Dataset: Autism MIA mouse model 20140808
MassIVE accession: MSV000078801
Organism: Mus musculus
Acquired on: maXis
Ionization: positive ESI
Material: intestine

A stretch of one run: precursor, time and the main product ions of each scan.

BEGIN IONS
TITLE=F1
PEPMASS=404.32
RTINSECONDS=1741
404.32 100
388.35 31
383.58 32
380.89 23
373.19 43
362.40 29
360.17 43
358.87 23
356.60 23
355.09 28
353.64 28
347.09 31
340.99 26
329.86 40
328.86 39
325.89 23
323.14 29
322.12 31
300.29 27
296.87 29
293.74 28
292.91 27
286.36 29
282.88 28
282.29 26
269.22 23
265.25 38
262.96 28
262.63 53
251.13 26
248.95 47
218.05 40
216.09 31
184.08 25
146.38 31
78.11 28
END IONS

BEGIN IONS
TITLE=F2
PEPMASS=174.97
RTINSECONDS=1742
174.97 100
172.97 20
170.96 25
157.96 24
156.96 20
156.47 24
153.61 17
151.66 19
138.96 43
132.07 5
132.00 30
125.98 29
116.98 18
115.98 20
106.96 23
82.75 12
76.69 17
73.02 16
END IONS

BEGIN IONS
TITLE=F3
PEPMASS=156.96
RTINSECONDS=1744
156.96 30
154.91 28
142.98 52
138.53 16
135.84 9
134.48 42
134.32 11
134.18 32
134.16 15
134.11 17
133.98 100
133.74 28
133.03 41
127.96 52
125.98 47
124.98 52
116.98 37
116.93 41
115.97 41
113.96 37
107.00 32
97.97 44
88.95 42
84.07 20
END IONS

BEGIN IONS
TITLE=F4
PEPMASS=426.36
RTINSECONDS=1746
426.36 100
411.24 24
407.21 22
400.13 22
398.63 30
394.87 30
385.39 30
378.09 24
367.25 29
359.25 23
352.21 22
350.91 31
350.86 24
340.10 23
339.89 26
337.72 24
318.90 24
314.37 25
313.83 23
296.57 30
294.99 30
285.25 26
278.86 25
268.08 23
261.58 28
248.06 22
229.06 28
227.58 25
212.92 24
177.17 22
169.05 28
145.10 24
144.12 24
136.93 23
133.05 22
110.08 28
END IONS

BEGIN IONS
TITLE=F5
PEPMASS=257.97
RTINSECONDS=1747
252.95 36
251.95 33
250.95 40
237.12 36
236.90 29
236.11 36
235.38 30
234.96 53
234.93 58
234.36 24
232.93 41
230.93 51
230.23 24
228.11 39
227.15 23
223.94 46
223.77 38
220.02 35
219.94 25
218.21 23
218.11 100
215.03 34
206.02 38
204.45 36
200.94 28
198.92 35
194.92 35
188.97 41
186.13 34
179.01 30
163.96 51
146.07 29
145.02 36
132.96 32
131.02 32
63.15 34
END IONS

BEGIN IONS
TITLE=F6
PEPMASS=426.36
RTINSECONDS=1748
426.36 100
426.26 12
419.52 12
417.83 10
413.20 11
408.24 11
408.10 10
408.00 13
405.14 11
401.09 10
397.10 11
389.12 10
376.18 14
356.93 11
349.22 11
336.40 12
332.79 11
332.22 15
325.25 10
320.87 10
317.85 11
315.91 10
313.20 10
309.27 10
301.69 12
298.91 14
286.24 10
265.06 10
247.23 13
242.99 19
185.09 12
174.66 11
144.11 13
133.05 10
89.10 12
78.96 13
END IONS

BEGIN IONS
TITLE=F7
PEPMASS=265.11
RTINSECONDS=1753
265.10 100
261.93 38
260.15 29
255.15 34
253.48 25
245.72 40
243.03 21
240.22 33
234.94 14
230.92 39
222.61 35
215.07 37
214.41 33
212.15 40
211.92 40
204.46 39
204.35 19
199.96 24
198.92 28
190.04 45
185.63 35
180.95 33
179.09 31
170.98 38
169.93 33
163.43 5
148.64 12
139.04 40
138.53 34
135.02 28
129.52 39
111.98 26
95.08 25
END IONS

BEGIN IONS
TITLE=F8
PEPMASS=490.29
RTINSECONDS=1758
490.29 100
487.22 17
471.30 12
469.29 15
466.49 11
459.15 12
454.79 14
446.86 12
442.19 13
440.35 20
433.32 12
432.22 15
431.22 15
428.12 14
427.82 19
410.18 12
402.82 14
401.17 12
392.83 13
388.90 13
385.32 15
382.16 12
358.87 17
356.94 11
336.20 13
332.87 13
326.47 15
288.87 12
286.24 11
285.24 12
250.19 12
215.13 15
201.16 12
104.10 21
86.86 11
61.38 12
END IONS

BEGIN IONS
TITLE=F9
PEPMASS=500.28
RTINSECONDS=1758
500.27 18
498.33 19
498.30 20
486.39 19
479.57 31
479.00 19
476.25 18
461.26 19
448.03 20
422.91 25
409.77 19
404.85 21
398.80 20
362.27 18
361.25 20
360.25 27
359.26 100
350.93 17
350.16 17
332.41 29
319.24 21
313.27 22
272.19 21
198.14 24
197.12 32
185.11 26
171.12 25
149.08 19
136.08 25
131.09 20
119.09 22
117.07 21
111.05 19
109.10 23
101.24 24
98.99 20
END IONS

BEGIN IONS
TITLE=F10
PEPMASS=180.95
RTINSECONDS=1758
179.12 36
177.57 33
176.98 36
173.93 25
167.57 100
160.45 36
159.97 51
155.98 45
154.98 28
151.49 33
151.45 52
150.07 52
142.72 19
141.98 33
140.96 40
130.00 34
128.04 35
122.03 40
115.90 33
102.96 25
97.97 29
97.05 35
95.33 33
71.85 44
56.35 36
END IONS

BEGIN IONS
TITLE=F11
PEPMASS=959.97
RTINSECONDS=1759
960.10 25
959.95 100
958.00 16
953.71 10
951.74 13
939.94 13
936.01 20
931.30 42
930.56 25
899.71 19
896.67 31
889.62 29
883.63 19
870.71 30
866.75 15
865.88 19
847.66 27
841.58 28
834.21 23
833.62 34
827.17 17
816.65 13
812.65 15
801.99 12
757.65 14
739.08 22
714.96 37
691.06 20
680.40 4
501.27 30
490.29 18
465.61 4
356.49 27
81.90 9
55.13 4
51.78 19
END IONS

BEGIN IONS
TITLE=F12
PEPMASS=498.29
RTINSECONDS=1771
498.28 55
498.26 26
496.39 28
495.29 25
494.93 24
494.19 29
490.50 31
482.29 25
481.29 26
480.28 100
479.27 45
464.82 24
462.28 31
453.47 47
451.84 29
440.80 31
430.81 24
404.85 25
404.70 31
361.10 24
359.31 26
355.25 40
352.79 32
338.27 34
337.24 27
320.24 29
314.16 24
313.28 35
295.04 29
256.03 36
243.66 35
243.17 27
237.17 33
201.15 29
111.08 35
74.47 26
END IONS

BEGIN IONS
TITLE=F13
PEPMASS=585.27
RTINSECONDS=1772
585.28 46
583.27 14
582.30 8
565.25 9
549.59 9
534.79 9
524.12 9
510.24 10
509.21 10
483.42 10
483.32 9
455.57 8
437.83 8
346.14 13
345.15 42
344.13 9
327.13 8
317.14 12
316.13 9
315.17 8
314.88 8
311.27 9
309.12 9
299.15 8
264.60 10
254.14 27
253.13 100
248.66 9
239.12 14
238.11 12
236.10 9
223.83 9
213.10 15
188.81 9
175.86 9
166.05 9
END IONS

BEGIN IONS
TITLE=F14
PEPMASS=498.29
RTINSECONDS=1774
498.29 35
498.24 37
492.67 34
487.04 45
481.31 30
481.27 53
480.27 100
478.74 48
476.14 35
464.93 30
462.26 29
450.89 31
450.16 44
433.32 40
417.25 31
408.87 39
398.99 36
395.48 45
388.48 49
379.58 37
362.32 39
361.27 35
359.27 37
343.83 30
329.54 40
325.49 44
315.16 36
280.98 50
236.06 34
225.16 34
201.16 50
185.13 33
174.13 35
147.12 45
126.02 42
48.12 34
END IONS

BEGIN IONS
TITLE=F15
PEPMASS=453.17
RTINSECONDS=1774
453.34 21
453.27 22
453.17 100
453.12 29
450.23 18
444.26 25
432.79 17
427.71 19
425.81 26
425.05 17
422.05 34
414.89 19
411.28 26
409.09 16
408.96 26
408.06 17
406.16 19
401.86 31
399.83 25
396.17 31
395.63 24
393.20 31
388.85 34
387.15 15
363.15 17
356.25 22
347.61 21
345.83 22
337.96 18
333.08 23
285.13 24
278.59 26
239.24 23
235.16 22
210.89 28
208.00 18
END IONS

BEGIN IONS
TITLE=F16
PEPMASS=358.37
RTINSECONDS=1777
358.37 100
354.12 39
343.30 32
343.26 45
341.01 50
339.38 36
339.16 44
325.24 55
324.99 35
321.23 37
320.91 45
320.16 47
318.18 35
316.74 36
315.88 32
314.87 35
303.14 39
297.93 39
287.20 34
287.00 31
278.86 35
273.90 49
261.18 35
240.12 31
221.16 36
218.96 35
214.88 48
194.08 37
192.96 36
187.15 40
183.80 34
171.85 36
161.13 43
147.11 41
121.10 32
105.07 31
END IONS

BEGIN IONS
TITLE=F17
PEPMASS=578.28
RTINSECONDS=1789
578.28 100
578.12 28
567.24 36
556.25 41
554.25 53
538.23 30
526.56 33
525.26 38
510.14 32
492.27 32
490.25 32
486.78 31
470.82 28
447.18 29
441.34 33
436.83 35
420.20 35
401.27 37
372.87 37
311.26 37
311.20 49
297.13 50
296.07 37
286.04 42
269.02 33
266.48 43
255.69 48
255.00 40
226.97 29
210.98 27
184.11 41
180.96 33
162.97 37
162.94 49
141.08 29
131.06 44
END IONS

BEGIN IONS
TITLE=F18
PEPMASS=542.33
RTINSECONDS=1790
542.37 43
542.32 61
536.20 40
535.30 51
527.21 32
525.53 46
522.13 32
516.30 34
508.07 46
508.02 37
507.50 100
500.74 43
500.14 37
499.02 32
498.49 84
471.29 38
467.34 48
454.92 33
450.22 41
422.26 37
414.31 58
409.15 46
380.16 34
360.36 36
349.08 58
334.63 51
261.13 32
234.99 47
214.71 35
184.07 43
184.03 34
168.98 32
155.98 44
107.95 45
104.11 35
74.01 54
END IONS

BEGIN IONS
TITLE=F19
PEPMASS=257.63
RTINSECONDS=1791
258.02 10
257.95 35
257.24 30
255.42 35
254.95 46
250.06 57
248.95 28
240.10 17
238.95 42
235.96 27
235.93 24
234.95 100
234.95 60
232.92 17
230.00 31
219.21 25
218.93 31
213.92 21
206.92 24
200.93 20
198.91 45
189.11 25
165.98 16
164.18 27
158.93 41
158.56 67
149.61 45
149.55 39
142.98 48
140.54 32
136.93 34
123.04 35
95.32 32
93.16 18
90.65 11
54.82 18
END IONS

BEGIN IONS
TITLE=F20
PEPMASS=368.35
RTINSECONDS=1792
368.35 100
368.26 34
368.20 37
366.16 37
363.36 14
359.29 18
357.88 63
352.89 38
347.22 24
343.58 33
342.03 12
335.87 31
327.89 45
327.26 10
325.17 33
321.60 61
310.59 49
310.29 54
309.27 29
306.96 32
300.75 37
300.63 49
293.18 22
272.93 33
271.00 54
250.89 42
238.24 29
212.93 41
197.49 47
179.98 38
141.00 30
137.13 21
107.39 30
102.93 34
95.08 39
56.02 8
END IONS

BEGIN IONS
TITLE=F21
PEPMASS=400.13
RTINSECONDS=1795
400.38 100
397.30 34
390.27 30
388.60 43
385.21 38
379.32 28
372.60 31
361.58 30
360.37 37
359.59 41
359.24 29
358.89 36
357.86 26
345.36 39
344.87 28
336.64 26
333.12 49
331.20 35
327.88 36
319.11 43
312.34 28
301.90 31
299.34 45
299.14 34
298.31 31
290.07 37
287.63 39
275.98 42
274.94 43
235.89 28
205.52 44
204.94 28
187.03 33
132.89 29
129.09 45
121.82 34
END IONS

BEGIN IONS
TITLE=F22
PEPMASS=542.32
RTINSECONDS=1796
542.33 30
525.12 27
510.00 72
508.49 28
507.49 31
504.38 20
499.04 25
498.99 27
498.49 100
495.13 21
493.49 27
489.47 25
480.50 20
468.84 21
454.44 31
452.00 31
451.50 22
448.83 24
439.36 27
395.50 23
366.15 22
358.81 24
357.67 24
340.88 28
335.91 22
325.09 20
311.21 27
289.13 26
245.23 20
240.97 23
238.91 24
214.09 25
184.08 25
167.03 24
129.08 28
109.10 28
END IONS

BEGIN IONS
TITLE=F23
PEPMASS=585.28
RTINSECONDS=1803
585.28 47
585.26 42
583.16 41
564.75 36
554.57 45
549.75 33
539.82 34
536.42 35
523.34 39
522.22 32
520.55 53
515.96 34
515.01 44
479.18 32
474.54 45
441.55 43
428.79 49
404.83 34
402.85 40
397.32 38
393.09 41
385.28 37
376.62 41
364.92 37
334.19 44
334.06 31
299.14 100
282.95 40
281.13 46
269.14 36
267.17 41
253.13 81
239.12 69
224.10 34
176.09 34
138.06 44
END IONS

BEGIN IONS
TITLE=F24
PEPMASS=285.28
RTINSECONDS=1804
285.27 26
282.40 24
279.74 25
275.64 100
270.80 28
269.23 28
268.31 26
267.14 39
266.64 62
263.91 29
261.42 24
243.63 25
241.11 36
240.11 34
240.03 24
232.44 35
231.10 25
231.05 24
230.04 26
227.13 28
227.08 30
224.13 26
220.90 26
220.40 38
210.48 30
208.95 33
201.19 34
192.87 25
181.06 27
175.54 29
169.00 24
166.54 34
163.08 40
134.94 24
82.31 26
64.29 30
END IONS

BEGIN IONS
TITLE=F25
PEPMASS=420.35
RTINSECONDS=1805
420.35 36
418.75 32
418.14 37
392.22 32
390.85 45
385.14 33
378.99 30
367.36 31
358.37 30
349.87 31
348.61 32
347.82 32
341.15 42
339.06 29
337.16 31
333.62 37
326.20 30
325.09 55
313.19 46
312.02 31
306.14 31
304.65 31
299.14 79
287.15 100
282.28 29
282.14 62
269.12 33
251.66 31
250.00 34
232.16 33
201.10 29
169.09 29
163.96 29
123.01 31
118.98 34
111.12 29
END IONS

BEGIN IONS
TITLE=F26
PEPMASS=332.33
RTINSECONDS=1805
332.34 33
330.34 46
330.27 49
330.22 48
321.63 48
321.11 74
318.70 35
316.10 40
312.93 40
312.12 38
311.15 36
309.45 35
308.07 27
304.91 36
304.89 32
299.14 52
298.41 100
290.88 46
289.25 57
287.15 53
284.12 38
282.10 44
279.08 37
272.90 39
270.42 37
265.97 41
265.92 28
257.60 50
240.26 61
239.12 28
215.89 39
173.14 39
146.06 34
133.98 40
122.05 45
56.46 42
END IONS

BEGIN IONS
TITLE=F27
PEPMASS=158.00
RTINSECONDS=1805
147.99 28
145.94 19
143.48 23
142.99 72
142.99 31
141.95 21
138.96 16
136.48 22
135.54 14
134.98 27
134.48 11
134.05 8
133.98 100
128.07 6
126.47 28
126.04 25
125.97 26
125.47 24
124.98 24
116.98 19
115.97 27
106.96 21
99.95 26
97.95 33
END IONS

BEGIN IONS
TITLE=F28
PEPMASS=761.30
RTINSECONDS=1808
761.31 29
759.61 15
759.33 12
757.63 12
744.31 16
742.38 15
725.14 21
723.46 17
721.02 15
701.32 15
627.78 16
626.36 15
548.78 12
533.78 15
525.25 19
499.21 21
485.81 14
477.17 16
476.16 34
475.17 100
473.15 17
463.15 16
457.19 13
455.19 12
437.20 12
401.19 13
302.14 14
299.15 19
298.13 15
287.14 16
241.13 21
198.59 21
184.08 48
172.18 22
134.52 21
64.44 19
END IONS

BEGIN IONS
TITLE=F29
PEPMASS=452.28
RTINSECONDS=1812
452.28 72
443.32 20
436.80 20
435.26 21
430.86 21
429.83 29
429.20 26
414.83 23
396.32 20
388.98 23
387.94 21
378.99 20
367.10 25
363.01 21
359.11 25
345.68 21
331.90 21
327.89 30
321.40 25
315.11 20
312.26 51
311.79 24
311.26 100
293.04 25
238.75 21
233.20 24
227.84 20
216.05 24
211.14 24
210.19 27
165.17 23
146.98 20
121.10 24
109.10 26
95.08 24
65.88 22
END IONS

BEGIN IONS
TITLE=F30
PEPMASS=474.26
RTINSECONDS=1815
474.26 100
442.73 25
432.21 21
431.22 33
428.83 20
427.74 20
427.50 19
425.30 25
424.28 20
419.10 19
414.23 20
413.20 36
408.91 25
405.80 21
404.44 20
398.76 19
387.25 19
383.85 24
371.64 21
369.14 19
367.19 21
311.32 25
311.25 44
302.45 26
295.27 25
292.09 23
219.99 24
214.49 19
210.96 21
198.15 21
137.14 21
136.01 22
123.09 30
120.97 28
111.97 30
108.30 20
END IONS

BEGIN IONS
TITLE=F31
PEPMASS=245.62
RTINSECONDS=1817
242.95 62
232.65 46
231.93 36
230.93 83
229.97 45
223.66 39
221.66 41
221.16 45
216.08 33
214.61 49
212.96 42
212.16 45
212.12 39
210.97 35
210.07 34
207.63 50
206.94 50
206.65 46
203.15 100
202.63 34
201.92 37
196.11 36
194.13 34
192.95 37
187.95 35
177.06 36
175.94 33
172.95 34
154.94 48
146.94 46
136.94 73
118.94 34
118.92 62
112.99 32
110.97 34
65.81 34
END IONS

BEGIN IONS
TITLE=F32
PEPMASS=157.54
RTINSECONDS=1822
145.49 52
145.02 24
142.98 100
134.97 35
133.97 54
130.06 42
126.00 54
125.00 34
116.97 41
115.96 51
115.04 44
114.98 21
97.96 39
79.82 17
76.37 6
END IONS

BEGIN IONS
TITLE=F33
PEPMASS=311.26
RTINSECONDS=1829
311.11 32
309.61 30
309.13 26
300.90 24
299.90 38
294.19 30
293.22 36
292.63 27
291.90 41
289.38 24
275.65 100
274.80 29
273.17 34
269.93 33
266.91 25
266.64 52
257.64 36
255.13 30
248.90 37
246.37 26
236.99 28
198.96 27
184.07 24
180.96 26
180.06 33
179.27 34
166.99 35
166.13 34
152.95 33
151.11 30
148.97 31
138.53 39
136.92 24
129.53 39
120.52 39
104.03 29
END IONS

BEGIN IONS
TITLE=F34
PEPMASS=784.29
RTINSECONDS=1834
784.57 23
784.34 25
782.58 18
767.35 21
745.29 19
740.50 21
723.14 21
722.59 19
721.40 20
719.74 21
708.19 26
704.76 24
703.75 25
642.72 22
642.61 24
636.41 19
628.37 34
622.38 18
602.77 17
602.52 23
587.56 30
579.51 17
524.50 18
505.74 25
485.15 19
456.30 19
435.86 21
298.09 17
272.25 20
242.94 23
203.18 16
184.07 100
183.75 27
126.05 30
99.77 26
78.42 35
END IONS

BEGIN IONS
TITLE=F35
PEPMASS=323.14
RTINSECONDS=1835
323.31 29
323.15 100
321.33 46
321.20 34
316.34 16
313.17 23
311.37 21
307.18 30
300.40 12
299.89 39
296.20 36
291.90 47
290.90 46
281.90 45
278.65 25
276.08 14
264.88 52
237.07 31
235.07 22
234.89 27
224.12 26
181.99 36
176.97 42
157.53 30
151.03 9
137.25 18
119.08 27
116.05 24
111.52 38
END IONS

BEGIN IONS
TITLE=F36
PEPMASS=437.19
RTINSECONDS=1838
437.23 21
437.19 100
424.57 26
414.32 19
399.71 21
397.15 21
392.03 17
383.52 16
381.85 22
370.88 20
365.21 16
360.85 16
355.16 15
338.09 18
337.19 16
324.60 16
322.87 16
303.12 23
300.13 18
299.13 17
293.88 16
278.84 19
259.98 17
254.45 21
227.07 26
215.86 18
210.96 16
210.18 17
184.75 16
184.09 24
183.53 16
167.04 17
157.05 17
139.04 23
107.09 20
105.11 16
END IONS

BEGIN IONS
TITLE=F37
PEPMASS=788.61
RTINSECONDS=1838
788.62 39
788.61 66
786.50 22
785.39 21
769.39 41
760.15 20
750.17 18
744.69 20
739.08 21
732.82 24
724.70 36
723.50 27
705.72 20
694.52 24
655.12 18
649.00 26
642.70 26
640.83 18
632.91 30
618.50 20
601.51 22
573.60 31
526.50 30
516.30 20
494.34 19
399.88 22
322.21 22
264.27 28
185.08 74
184.07 100
177.08 26
166.06 20
136.56 29
125.00 21
104.11 28
98.98 22
END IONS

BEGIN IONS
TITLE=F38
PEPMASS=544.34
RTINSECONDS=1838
544.34 46
542.24 31
536.86 25
519.23 30
511.00 23
509.47 23
508.50 46
508.47 26
507.99 31
507.51 34
507.49 53
505.14 28
500.78 23
499.00 63
498.49 100
480.49 23
465.21 35
463.01 25
454.82 32
444.48 35
441.50 36
412.21 24
408.19 23
401.15 23
397.64 30
361.28 25
340.84 29
280.15 23
255.07 27
215.18 36
191.13 39
184.07 38
167.05 23
166.03 25
141.08 27
124.99 26
END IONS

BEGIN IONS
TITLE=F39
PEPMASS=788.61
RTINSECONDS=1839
788.98 25
788.61 24
786.88 20
785.56 14
785.50 14
785.10 13
773.88 20
771.68 15
763.60 19
762.18 19
760.51 20
747.91 13
741.12 15
724.67 24
723.49 14
719.66 13
718.22 24
704.76 17
698.32 20
695.32 25
684.74 14
652.40 15
628.27 21
588.68 20
583.31 15
524.50 15
518.76 23
461.20 19
439.22 15
438.20 14
331.14 17
275.10 13
221.14 13
185.08 23
184.07 100
144.02 25
END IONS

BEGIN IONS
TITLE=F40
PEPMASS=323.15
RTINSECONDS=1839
323.29 27
323.19 41
323.15 100
321.17 26
311.54 30
306.90 38
305.17 22
299.90 41
286.63 41
285.32 31
285.28 25
283.02 33
276.91 46
276.11 29
274.88 31
272.94 12
270.92 48
269.16 24
266.90 30
265.39 38
259.92 30
252.90 32
245.10 35
235.06 34
233.90 35
205.42 27
192.91 25
179.92 19
172.95 40
169.55 46
161.74 15
139.83 34
134.94 30
119.08 44
97.94 20
END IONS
